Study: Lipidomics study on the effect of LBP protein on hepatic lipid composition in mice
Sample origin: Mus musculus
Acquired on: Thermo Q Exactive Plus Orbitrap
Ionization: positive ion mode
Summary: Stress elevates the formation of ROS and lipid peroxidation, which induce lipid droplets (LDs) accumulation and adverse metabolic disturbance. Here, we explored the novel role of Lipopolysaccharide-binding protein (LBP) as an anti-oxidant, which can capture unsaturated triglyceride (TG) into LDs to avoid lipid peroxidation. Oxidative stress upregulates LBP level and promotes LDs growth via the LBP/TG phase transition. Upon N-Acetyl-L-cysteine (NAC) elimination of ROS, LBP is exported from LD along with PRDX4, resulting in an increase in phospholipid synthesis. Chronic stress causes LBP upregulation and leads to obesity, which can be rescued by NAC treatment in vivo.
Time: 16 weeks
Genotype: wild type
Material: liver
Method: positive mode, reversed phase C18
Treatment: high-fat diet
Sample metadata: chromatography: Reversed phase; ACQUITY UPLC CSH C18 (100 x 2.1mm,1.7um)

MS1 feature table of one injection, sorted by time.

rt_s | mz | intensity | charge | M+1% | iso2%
662 | 780.5928 | 2.0e5 | - | - | -
662 | 208.1343 | 7.1e4 | - | - | -
663 | 792.5560 | 1.7e6 | 1 | 51 | -
663 | 862.6363 | 1.4e6 | 1 | 53 | 20
663 | 860.6189 | 9.9e5 | 1 | 53 | -
663 | 814.5374 | 7.8e5 | 1 | 53 | -
663 | 884.6183 | 2.3e5 | 1 | 62 | -
663 | 882.5254 | 2.3e5 | - | - | -
663 | 627.4999 | 2.0e5 | 1 | 50 | -
663 | 928.6064 | 2.0e5 | 1 | 55 | -
663 | 804.6316 | 1.2e5 | - | - | -
663 | 622.5447 | 9.8e4 | - | - | -
665 | 820.6031 | 1.7e5 | - | - | -
665 | 385.3382 | 8.9e4 | - | - | -
665 | 476.3089 | 7.6e4 | - | - | -
665 | 661.4695 | 7.5e4 | - | - | -
666 | 834.6032 | 8.9e5 | 1 | 48 | -
666 | 876.8060 | 6.0e5 | - | - | -
666 | 732.5580 | 2.5e5 | 1 | 53 | -
666 | 878.8178 | 2.0e5 | - | - | -
666 | 826.6366 | 1.9e5 | 1 | 43 | -
666 | 902.5900 | 1.6e5 | - | - | -
666 | 881.7612 | 1.5e5 | - | - | -
666 | 857.7608 | 1.5e5 | 1 | 51 | -
668 | 702.5472 | 6.7e5 | 1 | 44 | -
668 | 550.6315 | 3.1e5 | 1 | 44 | -
668 | 845.6161 | 1.1e5 | - | - | -
668 | 380.2160 | 1.0e5 | - | - | -
668 | 611.5474 | 9.5e4 | - | - | -
669 | 782.5732 | 1.8e6 | 1 | 51 | -
669 | 796.5269 | 1.1e6 | 1 | 48 | -
669 | 778.5786 | 6.4e5 | 1 | 51 | -
669 | 804.5554 | 5.2e5 | 1 | 43 | -
669 | 864.5143 | 3.2e5 | 1 | 47 | -
669 | 826.5374 | 2.4e5 | - | - | -
669 | 724.5293 | 1.9e5 | 1 | 57 | -
669 | 932.5028 | 1.5e5 | - | - | -
669 | 858.4954 | 1.2e5 | - | - | -
669 | 277.1811 | 7.8e4 | - | - | -
670 | 772.6254 | 4.8e5 | 1 | 47 | -
670 | 716.5989 | 1.1e5 | - | - | -
672 | 278.8946 | 9.5e4 | - | - | -
672 | 540.4498 | 8.7e4 | - | - | -
675 | 691.5314 | 8.6e5 | 1 | 49 | -
675 | 707.5065 | 3.3e5 | - | - | -
675 | 687.5790 | 2.8e5 | - | - | -
675 | 920.5632 | 1.9e5 | - | - | -
675 | 228.2699 | 8.5e4 | - | - | -
676 | 758.5746 | 1.7e6 | 1 | 47 | -
676 | 852.8057 | 1.3e6 | 1 | 58 | -
676 | 806.5737 | 1.2e6 | 1 | 46 | -
676 | 880.8365 | 8.4e5 | - | - | -
676 | 824.7746 | 8.1e5 | - | - | -
676 | 852.5746 | 7.8e5 | 1 | 56 | 17
676 | 800.5610 | 4.6e5 | 1 | 39 | 21
676 | 835.6096 | 2.6e5 | - | - | -
676 | 551.5064 | 1.3e5 | - | - | -
676 | 914.5471 | 1.0e5 | - | - | -
677 | 634.5443 | 1.8e6 | 1 | 43 | 10
677 | 655.4740 | 1.1e6 | 1 | 51 | -
677 | 768.9330 | 2.8e5 | 2 | 92 | -
677 | 819.6010 | 2.8e5 | - | - | -
677 | 742.6171 | 1.3e5 | - | - | -
679 | 681.4887 | 1.1e6 | 1 | 53 | -
679 | 589.4830 | 1.0e6 | 1 | 36 | -
679 | 1470.9108 | 9.6e5 | 1 | 82 | 40
679 | 1492.8924 | 8.4e5 | 1 | 73 | -
679 | 826.6352 | 5.1e5 | 1 | 41 | -
679 | 704.5637 | 2.4e5 | - | - | -
679 | 605.4562 | 2.2e5 | - | - | -
679 | 1488.9396 | 2.0e5 | - | - | -
679 | 875.6277 | 1.9e5 | - | - | -
679 | 798.0937 | 1.7e5 | - | - | -
680 | 1204.7835 | 7.9e5 | 1 | 76 | 28
680 | 796.1123 | 7.1e5 | 1 | 37 | -
680 | 754.5793 | 5.7e5 | 1 | 50 | -
680 | 789.5361 | 5.2e5 | - | - | -
680 | 1187.7554 | 4.9e5 | 1 | 96 | -
680 | 688.5900 | 4.8e5 | - | - | -
680 | 1209.7385 | 4.7e5 | 1 | 82 | -
680 | 599.5060 | 4.1e5 | - | - | -
680 | 584.5278 | 2.8e5 | - | - | -
680 | 780.5956 | 2.7e5 | - | - | -
680 | 823.6108 | 2.1e5 | 1 | 61 | -
680 | 202.6530 | 1.9e5 | - | - | -
680 | 1231.7210 | 1.7e5 | 1 | 73 | -
680 | 856.5922 | 1.7e5 | - | - | -
680 | 1014.5676 | 1.6e5 | - | - | -
680 | 283.2837 | 1.4e5 | - | - | -
680 | 318.1924 | 9.6e4 | - | - | -
680 | 205.1234 | 8.6e4 | - | - | -
680 | 469.3545 | 8.2e4 | - | - | -
680 | 415.2136 | 7.9e4 | - | - | -
680 | 315.2735 | 7.5e4 | - | - | -
680 | 260.1505 | 7.1e4 | - | - | -
681 | 811.1033 | 1.7e6 | 1 | 19 | -
681 | 1598.2136 | 1.0e6 | 1 | 123 | -
681 | 868.5603 | 5.9e5 | 1 | 47 | 54
681 | 847.6713 | 5.9e5 | 1 | 53 | -
681 | 849.6119 | 5.8e5 | 1 | 50 | -
